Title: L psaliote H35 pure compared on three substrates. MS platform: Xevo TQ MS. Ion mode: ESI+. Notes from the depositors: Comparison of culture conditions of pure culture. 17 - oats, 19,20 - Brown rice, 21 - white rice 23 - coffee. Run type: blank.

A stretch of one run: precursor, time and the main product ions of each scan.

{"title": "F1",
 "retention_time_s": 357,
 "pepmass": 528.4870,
 "peakList": [[252.2323,23],[253.2334,6],[259.2411,8],[276.2688,100],[277.2718,20],[482.4703,21],[483.4778,10],[510.4671,77],[511.4716,32],[512.4698,5]]}

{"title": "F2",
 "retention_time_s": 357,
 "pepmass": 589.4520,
 "peakList": [[171.0783,27],[193.0961,26],[249.1653,40],[277.1594,67],[279.1736,36],[295.1685,34],[309.1849,71],[529.3986,32],[557.3969,100],[558.4038,45]]}

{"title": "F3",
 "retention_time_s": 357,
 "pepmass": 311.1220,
 "peakList": [[133.1018,55],[209.0961,66],[237.1218,57],[237.1650,57],[267.1362,58],[267.1718,56],[285.1880,73],[293.1519,100],[295.1690,91],[311.1264,64]]}

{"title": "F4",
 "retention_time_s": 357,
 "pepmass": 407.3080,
 "peakList": [[209.1364,16],[211.1470,35],[235.1542,21],[249.1653,22],[250.1685,45],[277.1917,16],[285.1873,29],[349.2825,16],[375.3050,100],[376.3065,30]]}

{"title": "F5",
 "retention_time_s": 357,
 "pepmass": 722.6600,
 "peakList": [[236.1546,15],[442.3503,19],[460.3603,100],[461.3618,26],[498.3702,52],[499.3862,23],[565.4206,13],[607.3404,13],[608.3488,18],[608.3793,26]]}

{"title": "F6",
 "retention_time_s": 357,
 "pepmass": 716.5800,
 "peakList": [[184.0694,11],[184.0817,13],[407.1584,10],[456.3275,8],[575.5009,100],[576.5052,41],[577.5107,15],[599.4086,12],[672.5042,16],[685.4470,9]]}

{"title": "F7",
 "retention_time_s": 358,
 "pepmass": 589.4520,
 "peakList": [[249.1604,28],[277.1575,51],[279.1743,35],[295.1745,26],[309.1880,44],[311.1991,25],[529.3971,28],[539.3885,27],[557.3986,100],[558.4055,51]]}

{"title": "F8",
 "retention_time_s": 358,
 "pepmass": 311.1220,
 "peakList": [[161.0583,46],[209.1359,54],[237.0989,42],[249.1659,76],[253.1552,79],[265.1569,80],[267.1724,63],[279.1733,45],[293.1552,100],[295.1674,93]]}

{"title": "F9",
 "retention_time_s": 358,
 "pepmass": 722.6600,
 "peakList": [[184.0719,27],[236.1457,25],[442.3603,26],[460.3622,100],[461.3547,21],[480.3578,34],[498.3821,36],[504.3560,29],[676.5580,20],[681.4801,15]]}

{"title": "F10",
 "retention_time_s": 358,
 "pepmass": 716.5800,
 "peakList": [[162.0870,8],[184.0744,23],[345.0859,8],[364.2887,11],[575.5045,100],[576.5090,53],[577.5262,22],[578.5231,11],[672.4943,9],[716.5710,9]]}

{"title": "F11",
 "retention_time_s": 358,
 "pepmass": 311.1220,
 "peakList": [[161.0558,41],[183.1179,40],[197.1342,45],[219.1063,41],[265.1593,77],[274.0965,40],[279.1679,60],[293.1538,71],[294.1493,42],[295.1670,100]]}

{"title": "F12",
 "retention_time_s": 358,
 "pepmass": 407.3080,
 "peakList": [[183.1173,57],[209.1297,50],[249.1646,65],[250.1705,67],[251.1746,90],[343.0866,54],[349.2834,50],[375.2935,89],[375.3135,100],[376.3023,63]]}

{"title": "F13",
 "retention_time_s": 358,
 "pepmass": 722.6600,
 "peakList": [[183.9902,19],[348.1541,20],[442.3672,38],[460.3622,100],[461.3535,24],[461.3763,62],[498.3818,30],[597.4918,26],[608.3640,61],[705.4876,23]]}

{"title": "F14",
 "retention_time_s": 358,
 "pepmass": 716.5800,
 "peakList": [[184.0722,15],[283.2791,7],[364.2892,21],[456.3300,7],[575.5070,100],[576.5081,33],[577.5209,17],[672.4898,12],[673.4993,9],[699.4673,7]]}

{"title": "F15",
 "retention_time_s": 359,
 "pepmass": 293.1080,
 "peakList": [[145.1036,16],[147.0781,19],[155.0870,18],[195.1171,18],[223.1067,17],[239.1046,17],[247.1446,20],[265.1614,39],[267.1735,100],[277.1587,25]]}

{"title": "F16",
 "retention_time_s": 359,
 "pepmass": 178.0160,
 "peakList": [[96.9630,6],[98.9617,100],[139.9865,40]]}

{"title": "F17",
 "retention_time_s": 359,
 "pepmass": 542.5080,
 "peakList": [[252.2321,27],[262.2505,100],[263.2562,19],[276.2676,35],[280.2617,14],[482.4680,11],[498.4693,11],[510.4655,19],[523.5341,17],[528.4794,29]]}

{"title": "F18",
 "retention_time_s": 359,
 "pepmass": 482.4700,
 "peakList": [[160.0762,3],[337.2714,2],[377.2679,3],[394.3791,3],[394.4039,4],[465.4452,3],[465.4802,6],[466.4864,3],[467.2566,2],[482.4734,100]]}

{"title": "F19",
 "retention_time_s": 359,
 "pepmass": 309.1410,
 "peakList": [[133.1030,73],[143.0804,65],[155.0833,53],[171.0799,55],[193.0494,51],[249.1302,51],[249.1656,86],[277.1582,86],[279.1704,60],[293.1554,100]]}

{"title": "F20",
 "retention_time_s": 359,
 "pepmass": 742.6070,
 "peakList": [[184.0764,8],[366.1600,7],[601.5200,100],[602.5215,39],[603.5250,17],[603.5461,8],[637.4844,10],[638.4911,6],[699.4986,6],[701.3616,5]]}

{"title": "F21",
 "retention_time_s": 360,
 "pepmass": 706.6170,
 "peakList": [[236.1503,13],[444.3294,17],[446.3484,29],[454.3475,14],[470.3479,21],[472.3765,13],[503.3923,12],[607.4298,31],[667.4546,100],[668.4601,27]]}

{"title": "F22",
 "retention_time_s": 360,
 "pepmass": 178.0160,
 "peakList": [[96.9611,8],[98.9611,100],[116.9728,4],[139.9885,44],[165.0683,6],[166.0770,4]]}

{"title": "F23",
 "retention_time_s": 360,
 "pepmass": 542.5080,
 "peakList": [[252.2323,16],[259.2395,11],[262.2520,100],[263.2554,19],[276.2682,33],[280.2691,17],[482.4645,10],[510.4677,13],[523.5283,15],[528.4799,41]]}

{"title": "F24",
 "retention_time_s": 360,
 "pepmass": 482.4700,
 "peakList": [[222.2070,2],[377.2667,2],[394.4045,5],[394.4226,2],[395.4100,2],[409.4200,3],[411.4329,2],[445.3623,2],[465.4765,6],[482.4743,100]]}

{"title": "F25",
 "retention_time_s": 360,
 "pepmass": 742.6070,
 "peakList": [[184.0728,13],[347.1317,8],[575.4971,7],[601.5161,100],[602.5203,51],[603.5249,13],[607.4346,22],[608.4326,7],[637.4767,7],[638.4809,10]]}

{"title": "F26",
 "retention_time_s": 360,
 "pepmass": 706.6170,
 "peakList": [[184.0702,23],[236.1505,14],[444.3415,12],[472.3673,14],[557.4026,14],[566.4338,15],[607.4401,29],[608.4304,13],[667.4509,100],[668.4534,33]]}

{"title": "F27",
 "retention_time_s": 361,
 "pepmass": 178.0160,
 "peakList": [[96.9606,3],[98.9616,100],[116.9738,5],[139.9887,56],[152.0593,6],[153.0686,3],[165.0722,8],[166.0793,5]]}

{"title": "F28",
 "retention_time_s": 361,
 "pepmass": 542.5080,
 "peakList": [[252.2300,20],[262.2522,100],[263.2536,17],[276.2667,29],[280.2652,24],[501.3878,17],[510.4667,21],[523.5240,17],[524.5349,9],[528.4766,47]]}

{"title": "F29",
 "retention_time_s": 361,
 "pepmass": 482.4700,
 "peakList": [[218.1172,2],[253.2098,2],[377.2694,3],[394.3913,3],[394.4117,5],[443.2645,3],[465.4689,3],[465.4881,5],[466.4771,3],[482.4711,100]]}

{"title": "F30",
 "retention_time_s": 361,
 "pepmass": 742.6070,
 "peakList": [[184.0823,7],[277.1512,9],[601.5161,100],[602.5244,50],[603.5293,27],[607.4349,19],[608.4432,14],[637.4784,9],[638.4860,12],[657.4872,7]]}

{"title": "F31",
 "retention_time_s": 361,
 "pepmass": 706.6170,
 "peakList": [[184.0741,31],[309.1853,32],[446.3397,29],[472.3599,35],[589.3993,36],[607.4277,86],[607.4502,38],[608.4403,37],[667.4514,100],[668.4570,40]]}

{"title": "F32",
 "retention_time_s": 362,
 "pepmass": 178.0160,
 "peakList": [[57.9327,6],[96.9598,9],[98.9612,100],[116.9742,5],[139.9882,56],[165.0708,8],[166.0762,8]]}

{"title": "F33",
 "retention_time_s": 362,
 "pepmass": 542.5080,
 "peakList": [[252.2317,26],[262.2534,100],[263.2594,19],[276.2685,42],[280.2638,12],[348.2878,9],[482.4739,11],[510.4684,11],[523.5237,13],[528.4781,35]]}

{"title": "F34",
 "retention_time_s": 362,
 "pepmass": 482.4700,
 "peakList": [[89.0603,1],[208.1111,3],[328.2981,1],[359.2462,1],[394.4081,6],[443.2862,4],[445.3066,2],[463.3700,3],[465.4757,4],[482.4724,100]]}

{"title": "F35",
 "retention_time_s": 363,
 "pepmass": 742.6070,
 "peakList": [[184.0715,11],[601.5168,100],[602.5197,41],[603.5300,24],[607.4376,21],[608.4427,9],[621.4865,10],[637.4747,12],[638.4806,16],[699.5174,9]]}

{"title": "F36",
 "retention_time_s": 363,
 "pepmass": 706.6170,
 "peakList": [[277.1613,16],[295.1651,17],[444.3103,16],[446.3482,27],[470.3450,28],[589.4212,16],[607.4372,100],[608.4532,27],[667.4542,58],[668.4656,25]]}

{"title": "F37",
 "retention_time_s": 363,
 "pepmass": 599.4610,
 "peakList": [[145.1023,16],[175.0774,13],[265.1247,23],[265.1570,70],[266.1613,15],[293.1530,100],[294.1563,29],[311.1628,42],[581.4302,14],[599.4567,14]]}

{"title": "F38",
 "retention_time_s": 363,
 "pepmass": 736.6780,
 "peakList": [[236.1541,15],[456.3726,22],[457.3704,9],[472.3622,8],[474.3788,100],[475.3774,19],[480.3706,20],[498.3734,28],[533.2825,7],[597.4969,7]]}

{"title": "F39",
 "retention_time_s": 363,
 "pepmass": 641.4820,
 "peakList": [[171.1155,45],[333.1930,46],[362.2759,100],[385.1967,41],[389.8777,61],[394.1897,53],[412.2349,63],[600.4649,57],[624.4576,48],[625.4301,61]]}

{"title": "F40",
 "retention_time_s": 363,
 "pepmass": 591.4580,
 "peakList": [[250.1682,29],[277.1591,29],[294.1876,27],[295.1644,33],[310.1903,33],[312.1952,41],[530.4036,24],[558.4028,100],[575.4043,30],[591.4634,53]]}

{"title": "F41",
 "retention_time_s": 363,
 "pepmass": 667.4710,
 "peakList": [[272.1221,25],[278.0490,25],[312.2079,22],[377.3261,31],[411.1786,25],[622.3149,32],[626.4802,100],[650.6352,30],[660.4205,38],[664.6864,24]]}

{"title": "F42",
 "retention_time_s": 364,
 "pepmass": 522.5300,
 "peakList": [[184.0741,4],[185.0693,4],[241.1581,6],[256.2624,10],[262.2534,14],[263.2600,3],[266.2825,3],[284.2934,5],[504.5212,2],[522.5253,100]]}

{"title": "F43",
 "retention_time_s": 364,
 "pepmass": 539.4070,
 "peakList": [[256.2632,11],[262.2526,92],[266.2850,10],[280.2617,14],[284.2967,28],[443.2688,7],[501.3925,10],[522.5259,100],[523.5298,34],[524.4902,8]]}

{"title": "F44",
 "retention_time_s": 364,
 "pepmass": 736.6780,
 "peakList": [[149.0827,6],[236.1427,18],[236.1550,20],[456.3693,46],[472.3673,9],[474.3768,100],[475.3808,32],[476.3859,10],[480.3690,25],[498.3797,29]]}

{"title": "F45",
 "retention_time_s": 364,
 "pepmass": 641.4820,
 "peakList": [[143.0797,27],[175.0699,27],[215.1342,30],[217.0880,34],[266.2015,100],[281.1447,27],[284.1973,47],[344.2276,59],[610.4437,45],[611.4756,27]]}

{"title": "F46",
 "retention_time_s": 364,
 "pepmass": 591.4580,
 "peakList": [[145.0631,22],[277.1552,42],[294.1892,47],[309.1864,25],[310.1877,41],[312.2000,25],[557.3896,20],[558.3996,100],[559.4001,34],[574.4134,22]]}

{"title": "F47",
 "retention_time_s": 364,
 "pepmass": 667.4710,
 "peakList": [[183.1174,25],[326.2123,31],[386.2358,22],[531.4116,22],[561.6862,24],[607.4431,31],[626.4123,27],[626.4752,100],[627.4757,33],[654.7186,30]]}

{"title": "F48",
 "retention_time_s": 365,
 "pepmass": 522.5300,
 "peakList": [[167.0881,3],[185.0732,4],[209.1291,4],[241.1596,4],[256.2627,9],[262.2510,7],[266.2847,3],[284.2940,5],[504.5034,2],[522.5227,100]]}

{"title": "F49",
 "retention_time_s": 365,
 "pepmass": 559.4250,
 "peakList": [[145.0645,43],[249.1250,73],[277.1543,65],[278.1633,63],[279.1703,42],[280.1791,70],[281.1875,80],[530.3873,52],[540.3906,100],[540.4092,58]]}

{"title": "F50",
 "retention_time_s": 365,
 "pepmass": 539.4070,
 "peakList": [[256.2638,8],[262.2516,86],[266.2846,10],[280.2573,12],[284.2898,25],[501.4009,17],[511.3746,9],[522.5233,100],[523.5003,12],[523.5300,23]]}

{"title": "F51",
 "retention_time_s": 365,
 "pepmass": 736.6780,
 "peakList": [[236.1471,20],[456.3695,30],[457.3616,6],[472.3630,8],[474.3765,100],[475.3791,20],[480.3654,15],[498.3657,7],[498.3904,21],[499.3864,9]]}

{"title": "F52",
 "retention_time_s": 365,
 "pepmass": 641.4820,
 "peakList": [[138.0868,81],[139.0605,83],[286.2105,80],[312.2297,64],[323.8251,87],[329.1951,100],[558.3164,64],[559.3743,87],[610.4478,64],[621.4599,84]]}

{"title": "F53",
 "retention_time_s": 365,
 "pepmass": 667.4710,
 "peakList": [[81.0657,57],[259.2540,30],[267.1656,33],[277.1534,26],[322.1781,27],[544.3208,44],[608.4236,39],[626.4717,100],[627.4889,40],[665.4311,46]]}

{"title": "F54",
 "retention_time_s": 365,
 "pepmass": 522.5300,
 "peakList": [[183.1168,2],[184.0719,2],[209.1329,5],[241.1601,6],[256.2617,11],[262.2528,10],[263.2576,4],[284.2956,3],[504.5135,3],[522.5243,100]]}

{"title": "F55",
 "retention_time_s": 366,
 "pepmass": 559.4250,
 "peakList": [[249.1264,34],[277.1578,64],[278.1590,91],[279.1736,79],[280.1746,48],[281.1887,56],[530.4104,50],[540.3926,100],[541.3942,42],[557.3916,39]]}

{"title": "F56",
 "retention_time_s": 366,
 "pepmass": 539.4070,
 "peakList": [[256.2575,8],[262.2534,62],[284.2950,23],[369.2603,15],[443.2697,16],[501.3962,8],[511.3517,12],[521.3392,14],[522.5248,100],[523.5260,26]]}

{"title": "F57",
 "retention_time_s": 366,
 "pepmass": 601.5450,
 "peakList": [[81.0703,60],[145.1035,58],[225.1642,78],[253.1545,74],[266.1600,65],[295.1717,86],[319.2235,100],[327.1962,90],[551.4136,72],[583.9896,71]]}

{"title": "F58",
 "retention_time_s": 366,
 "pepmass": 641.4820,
 "peakList": [[124.0788,63],[284.1978,43],[327.1934,65],[330.2172,52],[484.3497,44],[529.3302,100],[596.4636,47],[599.4958,67],[622.4492,43],[624.4353,45]]}

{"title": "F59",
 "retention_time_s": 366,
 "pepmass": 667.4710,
 "peakList": [[111.0635,35],[128.0743,29],[220.0638,27],[353.2010,37],[353.2661,30],[530.3991,50],[626.4929,100],[627.4989,81],[638.4756,62],[665.4633,32]]}

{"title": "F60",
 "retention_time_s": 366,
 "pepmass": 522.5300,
 "peakList": [[209.1330,3],[211.1467,2],[214.0855,3],[241.1571,4],[256.2652,9],[262.2566,12],[266.2817,6],[284.2967,2],[504.5120,3],[522.5241,100]]}

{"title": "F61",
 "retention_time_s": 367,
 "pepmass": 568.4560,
 "peakList": [[216.1251,38],[217.0922,35],[229.0606,50],[246.0916,36],[253.1236,50],[294.1877,100],[295.1847,56],[368.3523,71],[539.4756,41],[550.4182,37]]}

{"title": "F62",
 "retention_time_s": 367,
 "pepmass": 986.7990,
 "peakList": [[183.1186,7],[277.1579,18],[278.1675,5],[309.1764,8],[557.3933,6],[589.4254,16],[607.4330,100],[608.4409,40],[667.3893,5],[699.3840,5]]}

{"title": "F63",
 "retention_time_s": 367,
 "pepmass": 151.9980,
 "peakList": [[69.9951,18],[72.9378,27],[79.9972,18],[113.9631,16],[115.0553,100],[115.9640,36],[124.9614,15],[127.0526,31],[128.0635,23],[133.9736,21]]}

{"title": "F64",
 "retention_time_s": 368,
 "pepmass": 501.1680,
 "peakList": [[177.0636,13],[236.1489,91],[262.2527,14],[388.2182,17],[443.2848,10],[444.2697,100],[445.2734,11],[469.3513,10],[482.3846,88],[483.3823,9]]}

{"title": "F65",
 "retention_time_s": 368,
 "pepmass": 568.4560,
 "peakList": [[147.1175,35],[149.1298,38],[284.1725,40],[294.1841,99],[294.1976,44],[295.1684,100],[297.1849,37],[313.1807,42],[501.3210,32],[539.3998,34]]}

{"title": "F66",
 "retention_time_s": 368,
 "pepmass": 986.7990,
 "peakList": [[171.0802,9],[249.1588,8],[277.1569,9],[281.1514,6],[295.1703,9],[311.2045,6],[557.4055,11],[589.4340,14],[607.4327,100],[608.4382,29]]}

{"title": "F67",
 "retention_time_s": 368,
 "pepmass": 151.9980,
 "peakList": [[115.9632,100],[119.9560,28],[127.0559,21],[150.0857,36]]}

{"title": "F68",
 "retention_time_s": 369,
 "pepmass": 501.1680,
 "peakList": [[181.1066,5],[236.1491,100],[237.1495,10],[262.2532,6],[443.2722,15],[444.2650,33],[444.2910,14],[482.3804,84],[483.3638,6],[483.3889,23]]}

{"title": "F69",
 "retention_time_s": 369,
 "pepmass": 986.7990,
 "peakList": [[145.0684,11],[239.1470,11],[277.1548,11],[309.1883,14],[348.1085,9],[558.4094,19],[607.4326,100],[607.4582,27],[608.4327,27],[609.4440,29]]}

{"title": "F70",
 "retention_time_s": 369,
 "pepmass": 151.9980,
 "peakList": [[98.9625,35],[115.9635,100],[117.9654,40],[124.9660,50],[127.0567,31],[128.0626,49],[129.0715,27],[136.0836,40],[138.9775,72],[141.0712,34]]}

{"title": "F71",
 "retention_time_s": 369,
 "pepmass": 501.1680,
 "peakList": [[236.1449,50],[236.1608,12],[237.1554,13],[262.2516,12],[443.2729,39],[444.2675,100],[445.2806,15],[482.3823,69],[483.3859,16],[484.3707,9]]}

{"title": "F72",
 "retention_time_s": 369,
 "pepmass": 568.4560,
 "peakList": [[158.0981,35],[266.1570,50],[266.1888,45],[294.1779,59],[294.1892,100],[295.1675,36],[295.1902,41],[312.1944,41],[313.1779,51],[530.2992,36]]}

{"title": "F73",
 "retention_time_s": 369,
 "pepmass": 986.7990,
 "peakList": [[255.1311,10],[278.1662,11],[281.1488,10],[295.1592,11],[309.1858,15],[557.4003,14],[589.4171,25],[607.4325,100],[608.4383,24],[663.3497,11]]}

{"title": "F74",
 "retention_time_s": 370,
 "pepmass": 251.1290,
 "peakList": [[157.1042,37],[169.1032,32],[181.1039,46],[183.1174,42],[195.1137,100],[196.1221,55],[197.1363,59],[209.1332,47],[237.1621,33],[238.1780,28]]}

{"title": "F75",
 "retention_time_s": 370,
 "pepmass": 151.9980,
 "peakList": [[89.0063,26],[113.9630,27],[114.0337,45],[115.0555,26],[115.9669,100],[117.9573,26],[121.9561,33],[129.0695,34],[133.9785,26],[137.0951,56]]}

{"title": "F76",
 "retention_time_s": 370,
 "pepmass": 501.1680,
 "peakList": [[184.0682,21],[236.1478,51],[250.2422,18],[262.2426,31],[443.2524,35],[444.2470,32],[444.2754,100],[482.3726,37],[482.3960,27],[483.3972,17]]}

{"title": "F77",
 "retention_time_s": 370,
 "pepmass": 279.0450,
 "peakList": [[131.0484,7],[147.0810,5],[183.0822,10],[199.1139,5],[201.0464,100],[209.0964,7],[211.1094,5],[223.1109,10],[250.1295,6],[251.1385,12]]}

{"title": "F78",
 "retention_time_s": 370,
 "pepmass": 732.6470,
 "peakList": [[184.0743,21],[236.1495,25],[452.3265,19],[452.3480,15],[470.3466,100],[471.3528,29],[472.3632,12],[480.3648,24],[498.3785,59],[499.3758,13]]}

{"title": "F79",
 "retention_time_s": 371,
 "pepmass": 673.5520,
 "peakList": [[217.1873,20],[252.0778,13],[299.2395,11],[335.2137,20],[337.2351,100],[338.1789,11],[338.2396,12],[433.1532,13],[469.3219,15],[657.5230,23]]}

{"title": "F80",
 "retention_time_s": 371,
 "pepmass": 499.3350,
 "peakList": [[160.0722,4],[236.1522,6],[387.2034,7],[387.2181,7],[443.2709,100],[444.2740,19],[445.2763,5],[480.3624,7],[482.3891,6],[499.3366,22]]}

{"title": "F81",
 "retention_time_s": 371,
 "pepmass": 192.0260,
 "peakList": [[69.0446,9],[110.0723,10],[138.0670,76],[151.0544,100],[165.0667,40],[167.0861,16],[177.0650,9],[178.0842,15],[179.0844,25],[190.0833,6]]}

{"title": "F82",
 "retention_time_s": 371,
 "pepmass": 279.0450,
 "peakList": [[131.0506,9],[171.0804,13],[173.0933,8],[201.0462,100],[202.0508,18],[209.0965,9],[223.1103,17],[237.1266,8],[237.1595,9],[251.1430,9]]}

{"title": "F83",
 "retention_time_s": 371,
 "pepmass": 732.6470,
 "peakList": [[184.0730,15],[236.1490,23],[452.3368,21],[453.3456,8],[470.3474,100],[471.3467,21],[480.3691,20],[498.3792,45],[499.3823,16],[732.6458,11]]}

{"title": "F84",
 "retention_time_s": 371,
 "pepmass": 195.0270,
 "peakList": [[110.0691,5],[138.0666,100],[139.0706,7],[141.0680,6],[153.0736,5],[165.0684,8],[167.0836,7],[169.1024,8],[180.0903,14],[181.0664,5]]}

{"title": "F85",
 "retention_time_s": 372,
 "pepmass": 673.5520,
 "peakList": [[337.2328,100],[338.2358,12],[393.2576,27],[411.2394,17],[544.3879,11],[606.4547,9],[635.4114,18],[635.4534,23],[655.3903,18],[658.4377,12]]}

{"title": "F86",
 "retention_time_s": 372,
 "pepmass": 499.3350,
 "peakList": [[160.0778,6],[205.0388,5],[236.1440,14],[262.2518,8],[387.2092,16],[388.2081,7],[443.2705,100],[444.2761,22],[445.2845,6],[499.3304,19]]}

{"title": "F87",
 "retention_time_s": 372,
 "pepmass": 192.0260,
 "peakList": [[68.9444,7],[110.0652,7],[138.0657,100],[151.0550,54],[165.0693,13],[167.0810,7],[178.0770,20],[179.0856,10],[180.0914,10],[190.0782,5]]}

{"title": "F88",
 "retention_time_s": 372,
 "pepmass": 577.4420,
 "peakList": [[223.1156,11],[239.1420,14],[278.1576,14],[279.1729,10],[280.1767,14],[281.1903,24],[530.4046,14],[540.3899,32],[558.4028,100],[559.4081,48]]}

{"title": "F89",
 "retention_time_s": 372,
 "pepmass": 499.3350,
 "peakList": [[236.1439,14],[236.1549,6],[252.2327,4],[387.2029,28],[443.2734,100],[444.2756,25],[445.2877,5],[480.3698,6],[482.3856,5],[499.3358,21]]}

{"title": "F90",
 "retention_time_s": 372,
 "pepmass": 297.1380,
 "peakList": [[145.1010,33],[183.1190,27],[191.1102,21],[197.1290,23],[225.1617,100],[227.1792,23],[239.1781,42],[256.2642,61],[257.2670,39],[279.1707,22]]}

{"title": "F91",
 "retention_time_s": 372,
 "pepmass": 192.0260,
 "peakList": [[138.0662,100],[138.1326,6],[139.0677,6],[151.0554,70],[152.0606,9],[165.0697,10],[166.0770,8],[179.0852,20],[180.0918,17],[190.0774,8]]}

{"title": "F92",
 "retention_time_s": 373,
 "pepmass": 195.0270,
 "peakList": [[110.0727,12],[138.0668,100],[139.0674,4],[155.0860,4],[165.0686,7],[166.0704,4],[167.0846,12],[169.0982,10],[179.0838,7],[180.0977,5]]}

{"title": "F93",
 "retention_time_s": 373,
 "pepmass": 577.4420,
 "peakList": [[145.0650,15],[183.0816,15],[267.1693,13],[279.1750,22],[280.1873,25],[530.4104,19],[540.3962,17],[558.4008,100],[559.4043,62],[559.4720,16]]}

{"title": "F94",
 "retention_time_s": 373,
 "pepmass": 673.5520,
 "peakList": [[218.8161,15],[266.1124,12],[337.2342,100],[337.2568,19],[338.2431,14],[393.2587,30],[635.4324,14]]}

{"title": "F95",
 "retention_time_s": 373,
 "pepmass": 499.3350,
 "peakList": [[205.0446,6],[236.1462,11],[387.2070,14],[388.2132,7],[443.2679,100],[444.2743,29],[445.2766,9],[480.3608,7],[481.3708,5],[499.3318,24]]}

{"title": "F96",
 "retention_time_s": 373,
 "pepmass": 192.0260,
 "peakList": [[133.0114,4],[138.0665,100],[150.0446,4],[151.0538,39],[164.8535,5],[165.0736,9],[167.0793,4],[178.0772,11],[179.0826,5],[190.0803,4]]}

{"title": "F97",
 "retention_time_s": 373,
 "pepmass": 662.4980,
 "peakList": [[495.2526,58],[621.4173,82],[622.4178,100]]}

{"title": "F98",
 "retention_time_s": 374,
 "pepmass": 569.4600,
 "peakList": [[160.0759,72],[169.0975,45],[267.1757,50],[268.1662,42],[294.1916,56],[295.1833,76],[296.2019,72],[312.1928,94],[314.2081,82],[539.3266,100]]}

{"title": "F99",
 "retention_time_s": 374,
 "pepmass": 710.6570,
 "peakList": [[236.1481,36],[454.3494,16],[456.3736,12],[474.3773,92],[475.3830,18],[667.4564,24],[668.4614,100],[669.4421,19],[669.4701,34],[670.4686,15]]}

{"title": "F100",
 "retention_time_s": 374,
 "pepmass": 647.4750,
 "peakList": [[79.0578,20],[91.0513,22],[249.1601,15],[311.1968,27],[351.2513,28],[607.4369,16],[608.4282,18],[608.4761,100],[609.4678,49],[632.4499,13]]}
